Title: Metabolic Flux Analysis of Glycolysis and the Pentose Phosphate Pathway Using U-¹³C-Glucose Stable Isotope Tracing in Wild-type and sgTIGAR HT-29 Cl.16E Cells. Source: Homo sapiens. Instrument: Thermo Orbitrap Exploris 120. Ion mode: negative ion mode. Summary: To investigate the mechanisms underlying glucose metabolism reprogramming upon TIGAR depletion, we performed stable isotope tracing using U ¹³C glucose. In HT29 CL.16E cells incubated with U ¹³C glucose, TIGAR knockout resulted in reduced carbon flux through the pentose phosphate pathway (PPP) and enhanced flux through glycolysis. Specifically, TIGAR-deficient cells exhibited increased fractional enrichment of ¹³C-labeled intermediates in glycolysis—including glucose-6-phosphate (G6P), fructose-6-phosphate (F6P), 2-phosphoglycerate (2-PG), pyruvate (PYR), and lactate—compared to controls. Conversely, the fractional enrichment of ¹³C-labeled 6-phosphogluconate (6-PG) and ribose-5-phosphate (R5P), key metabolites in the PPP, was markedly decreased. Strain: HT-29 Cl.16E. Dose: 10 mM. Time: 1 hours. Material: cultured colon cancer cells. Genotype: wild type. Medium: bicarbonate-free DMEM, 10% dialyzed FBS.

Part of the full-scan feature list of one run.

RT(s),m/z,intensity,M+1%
326,78.959,2.4e5,-
326,400.021,2.1e5,18
326,310.077,4.4e5,11
326,154.062,4.4e5,-
326,318.018,3.4e5,-
326,226.103,2.8e5,-
327,112.052,4.2e5,-
327,116.972,2.4e5,-
327,116.929,8.2e5,-
328,243.062,2.5e5,9
328,168.989,6.3e5,-
328,193.035,4.0e5,-
328,102.056,3.1e5,-
328,278.013,2.0e5,-
328,116.973,3.1e5,-
329,334.126,6.8e5,14
330,89.024,3.9e5,-
330,305.023,4.3e5,11
330,116.973,3.4e5,-
330,188.056,2.3e5,-
331,168.989,6.2e5,-
331,143.991,5.7e5,-
331,387.026,3.3e5,-
331,223.020,3.1e5,-
331,195.906,2.2e5,12
331,283.029,1.9e5,14
331,117.019,1.8e6,-
331,410.987,1.9e5,-
331,469.029,1.8e5,-
332,112.052,4.3e5,-
332,74.025,2.0e5,-
332,174.041,1.3e6,6
332,119.947,1.9e5,-
332,130.051,1.9e5,-
332,194.906,1.4e6,-
332,75.036,2.1e5,-
333,303.007,2.2e5,-
333,168.989,7.1e5,-
333,139.001,2.3e5,-
334,99.009,1.7e6,7
334,221.004,3.6e5,11
334,201.997,2.7e5,-
334,239.115,2.2e5,14
334,216.945,2.7e5,-
334,229.012,1.1e6,-
334,258.038,9.1e5,7
334,352.057,6.1e5,-
334,343.091,5.7e5,11
334,171.006,4.7e5,-
334,161.046,2.4e5,-
334,347.040,1.8e5,-
335,99.008,8.5e5,-
335,880.057,2.0e5,-
335,858.075,1.9e5,-
335,111.009,1.5e6,-
335,211.001,4.4e5,-
335,328.937,4.3e5,-
335,953.578,4.1e5,83
335,956.588,3.5e5,43
335,115.022,2.9e5,-
335,112.012,2.8e5,-
335,643.060,2.4e5,-
335,74.025,2.3e5,-
335,114.019,2.1e5,-
335,302.534,1.8e6,28
335,634.076,1.5e6,21
335,617.111,1.5e6,18
335,650.038,1.3e6,22
335,619.118,9.1e5,13
335,636.083,8.1e5,18
335,168.989,7.8e5,-
335,494.047,7.4e5,18
335,111.020,7.4e5,-
335,78.959,6.1e5,-
335,628.558,5.2e5,-
335,684.052,5.0e5,-
335,305.544,4.7e5,-
335,563.069,4.4e5,22
335,88.040,4.1e5,-
335,706.000,4.0e5,-
335,748.015,3.2e5,40
335,282.038,3.0e5,-
335,224.023,2.9e5,16
335,942.587,2.9e5,37
335,306.547,2.8e5,-
335,151.520,2.8e5,-
335,713.035,2.1e5,43
335,202.079,1.5e6,-
335,203.087,9.4e5,-
335,639.047,9.0e5,16
335,96.970,9.0e5,-
335,196.036,8.0e5,-
335,197.040,6.9e5,-
335,271.926,6.6e5,-
335,631.066,5.8e5,-
335,644.030,5.4e5,18
335,195.033,5.3e5,-
335,632.069,5.1e5,66
335,201.071,5.0e5,-
335,558.065,4.8e5,12
335,360.971,4.3e5,11
335,196.895,4.0e5,-
335,179.056,3.4e5,-
335,136.892,3.3e5,-
335,726.034,3.2e5,23
335,639.549,3.2e5,43
335,945.596,3.0e5,42
335,964.572,2.8e5,35
335,323.029,2.6e5,-
335,642.057,2.6e5,52
335,691.040,2.3e5,-
335,194.030,2.2e5,-
335,656.058,2.2e5,-
335,617.059,2.2e5,-
335,653.048,2.1e5,-
335,666.012,2.0e5,-
335,268.916,1.9e5,-
335,688.996,1.9e5,-
335,83.025,1.8e5,-
336,201.026,1.8e6,8
336,160.025,1.3e6,5
336,134.895,9.6e5,-
336,710.061,9.4e5,25
336,732.041,9.2e5,24
336,116.026,3.7e5,-
336,173.009,2.8e5,-
336,158.939,2.5e5,-
336,738.061,1.9e5,-
336,231.062,1.4e6,11
336,814.045,3.2e5,-
336,116.035,2.8e5,-
336,167.046,2.4e5,-
337,194.906,1.2e6,-
337,146.966,7.3e5,-
337,217.047,2.5e5,-
337,300.049,8.6e5,11
337,115.004,3.6e5,-
337,195.033,8.5e5,-
337,391.022,3.6e5,-
337,491.069,2.0e5,-
337,504.049,1.8e5,-
338,649.078,5.7e5,33
338,379.086,4.5e5,35
338,87.009,3.6e5,-
338,114.019,3.0e5,-
338,113.016,2.8e5,-
338,337.055,2.3e5,23
338,338.036,2.1e5,-
338,220.084,2.0e5,-
338,215.067,1.8e5,-
338,636.126,1.7e6,-
338,630.106,1.3e6,-
338,631.109,1.1e6,-
338,659.111,1.1e6,40
338,70.235,8.4e5,-
338,676.077,6.0e5,27
338,70.793,5.8e5,-
338,681.093,4.5e5,33
338,116.026,4.3e5,-
338,415.980,4.0e5,-
338,319.059,3.9e5,-
338,140.987,3.6e5,-
338,995.145,3.5e5,50
338,973.162,3.4e5,34
338,314.042,3.4e5,-
338,759.179,3.4e5,-
338,416.983,3.3e5,-
338,698.058,2.8e5,30
338,692.079,2.5e5,-
338,410.975,2.4e5,-
338,342.072,2.3e5,25
338,415.992,2.3e5,-
338,70.347,2.2e5,-
338,78.958,1.9e5,-
338,265.012,1.8e5,-
338,70.904,1.8e5,-
338,654.095,1.5e6,28
338,196.036,1.2e6,-
338,197.040,9.7e5,-
338,422.046,6.6e5,18
338,396.038,5.4e5,-
338,112.012,4.9e5,-
338,115.022,4.7e5,-
338,173.009,4.5e5,-
338,548.080,3.7e5,-
338,194.030,3.7e5,-
338,168.981,3.5e5,-
338,138.980,3.2e5,-
338,968.146,2.5e5,47
338,990.128,2.4e5,47
338,203.082,2.2e5,-
338,339.040,2.2e5,-
338,356.017,2.1e5,-
338,553.097,2.0e5,-
338,395.035,2.0e5,-
338,89.024,6.4e5,-
338,417.029,4.0e5,20
338,131.035,3.1e5,-
338,671.059,2.3e5,25
338,652.088,2.0e5,-
339,133.014,1.4e6,6
339,130.087,4.3e5,-
339,88.040,4.1e5,-
339,444.028,2.4e5,-
339,403.038,1.8e5,-
339,128.035,9.3e5,-
339,85.029,5.2e5,13
339,156.030,4.1e5,-
339,130.051,2.0e5,-
339,101.024,4.8e5,-
339,203.023,2.9e5,-
339,251.004,1.8e5,-
339,194.906,8.3e5,-
339,103.040,3.7e5,-
340,168.043,8.2e5,6
340,282.958,2.6e5,-
340,243.099,2.1e5,-
340,116.035,1.9e5,-
340,196.036,8.7e5,-
340,195.033,6.2e5,-
340,160.025,6.0e5,-
340,438.020,3.4e5,-
340,115.022,3.2e5,-
340,433.003,3.2e5,-
340,116.026,2.9e5,-
340,112.012,2.7e5,-
340,87.009,2.7e5,-
340,114.019,2.1e5,-
340,557.979,1.9e5,-
340,238.910,1.8e5,-
340,96.960,1.7e6,-
340,554.823,7.9e5,-
340,416.038,5.2e5,-
340,411.021,4.2e5,-
340,168.981,3.9e5,-
340,136.007,3.2e5,-
340,458.948,3.0e5,-
340,226.996,1.8e5,-
341,426.013,1.0e6,-
341,202.969,1.0e6,-
341,453.018,4.4e5,-
341,216.985,4.0e5,-
341,264.952,3.5e5,-
341,552.960,3.0e5,-
341,393.109,5.0e5,-
341,388.944,4.5e5,-
341,241.012,4.4e5,-
341,298.858,3.9e5,-
341,550.995,2.5e5,-
341,514.828,2.3e5,-
341,308.978,2.2e5,-
341,290.968,2.2e5,-
341,412.870,1.6e6,-
341,330.879,7.1e5,-
341,211.001,2.7e5,-
341,548.815,2.6e5,-
341,316.869,1.9e6,-
341,390.900,1.9e6,-
341,398.886,1.8e6,-
341,201.071,1.4e6,20
341,80.963,9.2e5,-
341,160.930,5.6e5,-
341,684.831,4.3e5,-
341,258.926,3.9e5,-
341,804.218,3.3e5,-
341,278.884,2.4e5,-
342,196.951,1.0e6,-
342,488.877,9.9e5,-
342,318.920,4.9e5,-
342,296.882,3.0e5,-
342,607.337,2.0e5,-
342,586.854,6.9e5,-
342,610.799,4.1e5,-
342,608.836,3.6e5,-
342,518.845,3.1e5,-
342,554.779,2.7e5,-
342,279.949,2.3e5,-
342,292.918,2.3e5,-
342,93.021,2.1e5,-
342,412.882,1.9e6,-
342,318.877,7.6e5,-
342,534.805,6.3e5,-
342,232.902,5.3e5,-
342,394.859,1.9e5,-
342,434.864,1.9e6,-
342,296.895,1.3e6,-
342,202.932,7.9e5,-
342,521.983,2.9e5,-
342,316.910,2.4e5,-
342,335.879,2.2e5,-
343,556.787,4.1e5,-
343,458.810,2.9e5,-
343,450.838,2.7e5,-
343,300.909,2.7e5,-
343,652.756,2.6e5,-
343,428.856,2.4e5,-
343,413.871,2.2e5,-
343,607.344,1.9e5,-
343,197.895,1.6e6,-
343,397.890,6.9e5,-
343,416.850,6.6e5,-
343,654.763,5.9e5,-
343,178.960,3.5e5,-
343,532.829,3.1e5,-
343,420.868,3.0e5,-
343,260.939,4.6e5,-
343,706.813,2.7e5,-
343,513.822,2.4e5,-
343,474.813,2.3e5,-
343,92.034,1.9e5,-
344,532.841,1.4e6,-
344,174.947,1.0e6,-
344,254.913,9.6e5,-
344,826.772,3.3e5,-
344,120.032,2.5e5,-
344,356.862,2.2e5,-
344,510.859,5.5e5,-
344,178.973,4.2e5,-
344,804.790,3.1e5,-
344,259.022,2.9e5,-
344,352.861,2.7e5,-
344,728.795,5.5e5,-
344,193.026,5.4e5,-
344,302.052,2.2e5,-
344,924.748,1.8e5,-
344,229.012,5.7e5,-
344,676.745,2.7e5,-
344,848.754,2.6e5,-
344,691.779,2.1e5,-
344,679.806,2.1e5,-
345,152.986,9.6e5,-
345,234.029,4.4e5,-
345,74.025,2.1e5,-
345,535.037,7.2e5,14
345,585.077,2.1e5,-
345,193.026,4.9e5,-
345,630.818,7.8e5,-
345,265.148,3.8e5,-
345,641.809,1.9e5,-
346,322.044,6.5e5,-
346,114.056,3.5e5,-
346,370.054,2.0e5,-
346,174.988,1.9e5,-
346,203.023,1.9e5,-
346,197.895,1.9e6,-
346,141.017,1.5e6,-
346,293.098,9.0e5,10
346,194.900,8.6e5,-
346,750.778,4.3e5,-
346,733.099,2.4e5,-
346,690.797,2.0e5,-
346,290.088,1.7e6,13
346,198.893,5.1e5,-
346,166.975,4.1e5,-
346,202.969,2.3e5,-
347,581.829,1.9e5,-
347,336.887,1.7e6,-
347,117.010,4.8e5,-
347,179.884,2.6e5,-
347,870.736,2.2e5,-
347,663.791,1.9e5,-
347,71.014,1.7e6,-
347,554.823,8.8e5,-
347,456.846,7.9e5,-
347,674.783,3.8e5,-
347,434.852,3.5e5,-
347,296.983,3.5e5,-
347,772.759,3.0e5,-
347,570.797,2.2e5,-
347,668.774,1.9e5,-
347,296.820,1.8e5,-
347,116.929,1.8e5,-
347,652.801,7.2e5,-
347,238.977,4.8e5,-
347,576.805,3.7e5,-
347,137.027,2.0e5,-
347,237.981,1.9e5,-
348,136.024,1.0e6,-
348,275.022,1.8e6,10
348,89.024,9.5e5,-
348,331.948,5.4e5,-
348,274.025,4.7e5,12
348,135.019,3.7e5,-
348,247.032,2.9e5,-
348,810.986,2.2e5,-
348,554.811,1.9e5,-
348,691.027,1.4e6,11
348,713.009,3.3e5,-
348,789.005,1.9e5,-
348,593.050,9.7e5,14
348,168.989,7.7e5,-
348,545.981,6.2e5,19
348,203.023,3.0e5,-
348,645.900,2.2e5,-
348,643.958,1.9e5,-
349,568.058,1.3e6,37
349,241.012,1.1e6,-
349,804.086,4.9e5,-
349,547.923,3.8e5,-
349,427.964,3.6e5,-
